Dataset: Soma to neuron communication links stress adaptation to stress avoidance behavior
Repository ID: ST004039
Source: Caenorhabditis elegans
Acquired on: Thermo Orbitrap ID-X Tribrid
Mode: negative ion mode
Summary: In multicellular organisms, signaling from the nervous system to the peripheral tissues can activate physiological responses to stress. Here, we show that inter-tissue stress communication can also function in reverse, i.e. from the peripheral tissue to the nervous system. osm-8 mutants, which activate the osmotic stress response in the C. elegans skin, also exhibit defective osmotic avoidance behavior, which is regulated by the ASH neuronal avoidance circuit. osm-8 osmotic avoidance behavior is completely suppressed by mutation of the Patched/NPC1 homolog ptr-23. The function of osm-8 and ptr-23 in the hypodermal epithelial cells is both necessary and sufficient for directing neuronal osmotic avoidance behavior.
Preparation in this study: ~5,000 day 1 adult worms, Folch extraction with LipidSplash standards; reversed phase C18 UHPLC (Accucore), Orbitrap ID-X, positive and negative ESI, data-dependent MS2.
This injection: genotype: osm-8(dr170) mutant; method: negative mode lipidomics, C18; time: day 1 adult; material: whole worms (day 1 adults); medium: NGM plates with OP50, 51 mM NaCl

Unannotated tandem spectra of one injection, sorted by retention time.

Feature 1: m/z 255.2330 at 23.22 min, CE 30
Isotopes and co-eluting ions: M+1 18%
-----
pk 255.1618 7;
pk 255.2048 26;
pk 255.2330 1000;
pk 255.2872 5;
pk 255.3033 7
-----

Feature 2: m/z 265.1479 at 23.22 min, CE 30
-----
pk 121.0293 1000;
pk 135.0558 100;
pk 163.1571 104;
pk 265.1480 321
-----

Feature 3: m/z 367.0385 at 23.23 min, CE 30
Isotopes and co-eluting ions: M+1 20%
-----
pk 78.0060 133;
pk 121.0294 1000;
pk 203.0331 727;
pk 247.7832 117;
pk 255.2094 116;
pk 284.2675 281
-----

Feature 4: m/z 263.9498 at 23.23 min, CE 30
-----
pk 50.4544 972;
pk 52.9030 932;
pk 53.9601 985;
pk 58.5647 1000;
pk 127.9484 903
-----

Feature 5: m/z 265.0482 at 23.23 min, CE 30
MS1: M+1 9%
-----
pk 52.9223 101;
pk 121.0296 1000;
pk 161.0069 98;
pk 190.8054 108
-----

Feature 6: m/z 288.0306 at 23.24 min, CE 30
-----
pk 59.0139 1000;
pk 61.9883 15;
pk 185.9627 21;
pk 203.9731 152;
pk 227.9733 159;
pk 228.9809 45;
pk 229.9883 11
-----

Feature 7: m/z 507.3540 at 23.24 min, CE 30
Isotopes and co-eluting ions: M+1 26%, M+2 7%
-----
pk 59.0138 1000;
pk 60.8309 238;
pk 244.5887 195;
pk 249.9978 182
-----

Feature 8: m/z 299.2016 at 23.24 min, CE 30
-----
pk 59.0138 404;
pk 217.0032 482;
pk 226.9909 137;
pk 239.1582 164;
pk 299.2013 1000
-----

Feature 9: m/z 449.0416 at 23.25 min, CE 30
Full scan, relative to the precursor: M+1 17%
-----
pk 121.0298 447;
pk 141.0170 425;
pk 161.8534 166;
pk 177.0213 187;
pk 203.0322 1000
-----

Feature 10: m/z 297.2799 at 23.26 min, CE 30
-----
pk 61.9883 203;
pk 121.0298 752;
pk 168.8405 169;
pk 212.1265 161;
pk 297.2820 1000
-----

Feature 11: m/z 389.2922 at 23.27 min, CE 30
-----
pk 59.0138 1000;
pk 61.9882 14;
pk 143.9918 28
-----

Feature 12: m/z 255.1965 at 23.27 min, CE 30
-----
pk 59.0136 1000
-----

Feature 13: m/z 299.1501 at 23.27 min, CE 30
-----
pk 59.0140 1000;
pk 71.8831 479;
pk 71.9569 368;
pk 73.9768 385;
pk 217.0042 702;
pk 239.1557 371
-----

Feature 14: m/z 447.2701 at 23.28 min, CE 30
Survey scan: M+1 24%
-----
pk 59.0139 548;
pk 100.0327 307;
pk 119.9470 463;
pk 138.8550 332;
pk 140.0712 338;
pk 141.0174 654;
pk 153.1356 305;
pk 283.2652 1000;
pk 365.2703 638
-----

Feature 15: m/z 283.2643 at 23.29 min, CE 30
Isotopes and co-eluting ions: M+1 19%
-----
pk 283.1831 7;
pk 283.2643 1000;
pk 283.3283 6;
pk 283.3469 7
-----

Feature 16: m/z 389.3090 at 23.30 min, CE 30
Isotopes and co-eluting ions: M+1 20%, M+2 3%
-----
pk 59.0139 1000;
pk 61.9883 16;
pk 143.9915 32
-----

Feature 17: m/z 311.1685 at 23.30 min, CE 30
-----
pk 159.8516 248;
pk 223.2074 938;
pk 267.1985 414;
pk 301.1822 252;
pk 311.1711 1000
-----

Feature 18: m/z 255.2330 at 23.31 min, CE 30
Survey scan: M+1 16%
-----
pk 255.1620 7;
pk 255.2046 26;
pk 255.2330 1000;
pk 255.2870 5;
pk 255.3040 7
-----

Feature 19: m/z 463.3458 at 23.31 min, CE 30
-----
pk 59.0140 316;
pk 135.1469 118;
pk 283.2652 1000;
pk 403.3076 163
-----

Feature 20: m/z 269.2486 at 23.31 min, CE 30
-----
pk 89.8752 80;
pk 269.2492 1000
-----

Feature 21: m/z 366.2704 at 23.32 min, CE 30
-----
pk 119.9471 635;
pk 121.0298 1000;
pk 203.0331 486;
pk 229.2567 152;
pk 284.2687 617
-----

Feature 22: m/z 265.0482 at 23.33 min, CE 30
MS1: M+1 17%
-----
pk 51.5553 105;
pk 63.3815 105;
pk 82.6014 110;
pk 117.4620 95;
pk 121.0293 1000
-----

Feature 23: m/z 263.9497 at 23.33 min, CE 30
-----
pk 50.7958 895;
pk 55.1947 1000;
pk 84.8093 961;
pk 88.4570 972;
pk 99.1890 855;
pk 107.5731 772;
pk 139.0382 855;
pk 178.3774 867
-----

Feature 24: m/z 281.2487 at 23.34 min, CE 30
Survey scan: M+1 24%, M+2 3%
-----
pk 116.9723 56;
pk 281.2486 1000
-----

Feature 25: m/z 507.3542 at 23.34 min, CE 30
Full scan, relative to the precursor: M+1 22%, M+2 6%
-----
pk 59.0138 1000;
pk 68.1349 215;
pk 96.3609 197;
pk 99.8252 177;
pk 171.2573 224;
pk 178.9889 261;
pk 197.6557 197;
pk 202.3907 211;
pk 261.8944 208
-----

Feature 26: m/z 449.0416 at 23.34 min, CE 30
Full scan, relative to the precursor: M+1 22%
-----
pk 87.0862 190;
pk 121.0295 577;
pk 141.0173 291;
pk 203.0329 1000;
pk 298.3298 176;
pk 379.8190 181
-----

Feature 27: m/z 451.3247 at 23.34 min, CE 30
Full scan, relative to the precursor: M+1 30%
-----
pk 50.9507 96;
pk 61.9884 74;
pk 121.0294 1000;
pk 299.2391 77
-----

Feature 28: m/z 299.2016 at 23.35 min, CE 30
-----
pk 52.0085 175;
pk 59.0140 759;
pk 149.1694 165;
pk 179.0598 188;
pk 217.0045 432;
pk 299.2014 1000
-----

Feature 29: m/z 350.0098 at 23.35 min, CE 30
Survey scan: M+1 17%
-----
pk 59.0140 547;
pk 62.3091 176;
pk 71.4783 184;
pk 103.5952 186;
pk 120.9216 182;
pk 121.0292 1000;
pk 169.3626 192
-----

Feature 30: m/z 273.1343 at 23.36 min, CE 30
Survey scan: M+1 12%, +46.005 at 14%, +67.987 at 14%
-----
pk 59.0139 1000;
pk 68.9078 623;
pk 77.9839 696;
pk 273.1369 770
-----

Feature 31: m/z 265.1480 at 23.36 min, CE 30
-----
pk 57.0135 85;
pk 96.9854 106;
pk 121.0295 1000;
pk 265.1476 303
-----

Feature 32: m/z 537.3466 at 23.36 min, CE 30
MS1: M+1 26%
-----
pk 59.0137 1000;
pk 91.0926 571;
pk 93.8765 470;
pk 146.9659 553;
pk 162.1585 500;
pk 256.8938 603;
pk 326.3672 478;
pk 374.1773 509;
pk 477.3240 784
-----

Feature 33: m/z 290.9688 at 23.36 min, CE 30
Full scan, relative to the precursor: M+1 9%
-----
pk 59.0138 59;
pk 61.9883 1000;
pk 127.0014 40;
pk 150.0988 34;
pk 184.9563 42;
pk 196.0564 38;
pk 244.9769 39
-----

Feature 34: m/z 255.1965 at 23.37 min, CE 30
-----
pk 255.2045 26;
pk 255.2330 1000
-----

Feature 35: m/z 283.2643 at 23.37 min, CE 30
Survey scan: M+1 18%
-----
pk 283.1833 7;
pk 283.2643 1000;
pk 283.3296 6;
pk 283.3469 6
-----

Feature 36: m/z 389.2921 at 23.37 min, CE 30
-----
pk 59.0138 1000;
pk 61.9884 13;
pk 100.9337 10;
pk 143.9914 37
-----

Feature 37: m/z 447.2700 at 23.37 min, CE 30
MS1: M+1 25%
-----
pk 59.0138 485;
pk 119.9476 646;
pk 141.0173 590;
pk 265.0024 367;
pk 283.2643 1000;
pk 305.1762 290;
pk 365.2682 986;
pk 405.2916 280
-----

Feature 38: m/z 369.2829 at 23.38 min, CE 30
-----
pk 59.0140 600;
pk 61.9884 342;
pk 66.9818 177;
pk 99.0088 265;
pk 119.9456 181;
pk 141.0175 199;
pk 234.7802 212;
pk 318.9348 207;
pk 369.2826 1000
-----

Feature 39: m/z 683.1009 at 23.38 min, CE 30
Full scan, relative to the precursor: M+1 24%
-----
pk 75.2957 892;
pk 106.2855 950;
pk 194.8738 1000;
pk 355.0201 926;
pk 503.7170 974
-----

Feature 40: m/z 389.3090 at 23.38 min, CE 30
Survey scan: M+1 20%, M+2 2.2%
-----
pk 59.0140 1000;
pk 61.9883 18;
pk 143.9915 34
-----

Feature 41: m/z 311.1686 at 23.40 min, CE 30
-----
pk 61.9884 253;
pk 111.0460 279;
pk 223.2073 768;
pk 252.2808 277;
pk 267.1970 339;
pk 311.1694 1000
-----

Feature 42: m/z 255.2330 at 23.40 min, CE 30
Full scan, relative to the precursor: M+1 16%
-----
pk 255.1618 6;
pk 255.2038 28;
pk 255.2329 1000;
pk 255.2870 5;
pk 255.3040 8
-----

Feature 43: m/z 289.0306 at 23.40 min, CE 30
-----
pk 59.0138 1000;
pk 60.0173 106;
pk 61.9882 50;
pk 186.9645 26;
pk 203.9738 27;
pk 204.9753 100;
pk 228.9758 99;
pk 229.9810 46;
pk 269.1502 27;
pk 271.1713 24
-----

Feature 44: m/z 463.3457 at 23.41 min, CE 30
-----
pk 59.0139 348;
pk 61.9885 118;
pk 167.9262 122;
pk 283.2653 1000;
pk 367.9369 107;
pk 374.9156 105
-----

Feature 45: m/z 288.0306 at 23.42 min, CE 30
-----
pk 59.0139 1000;
pk 61.9883 16;
pk 185.9621 22;
pk 203.9732 147;
pk 227.9732 165;
pk 228.9802 38
-----

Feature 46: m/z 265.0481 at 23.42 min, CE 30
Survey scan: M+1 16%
-----
pk 70.0361 102;
pk 121.0296 1000;
pk 155.8506 102
-----

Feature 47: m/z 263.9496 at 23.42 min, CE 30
-----
pk 59.7886 917;
pk 60.2646 867;
pk 68.4312 985;
pk 85.5474 962;
pk 101.2297 1000;
pk 196.8444 912;
pk 221.3336 948
-----

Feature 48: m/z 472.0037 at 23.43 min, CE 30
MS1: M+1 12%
-----
pk 61.9885 316;
pk 63.0201 180;
pk 143.9916 1000;
pk 290.1205 160
-----

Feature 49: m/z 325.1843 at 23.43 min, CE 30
-----
pk 59.0140 263;
pk 95.0888 268;
pk 137.9740 220;
pk 225.9482 247;
pk 325.1846 1000
-----

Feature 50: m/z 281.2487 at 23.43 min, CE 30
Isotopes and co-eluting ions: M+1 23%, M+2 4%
-----
pk 116.9724 63;
pk 281.2487 1000
-----

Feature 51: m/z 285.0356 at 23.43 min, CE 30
-----
pk 59.0138 192;
pk 69.0764 46;
pk 121.0295 1000;
pk 141.0173 93;
pk 203.0325 308
-----
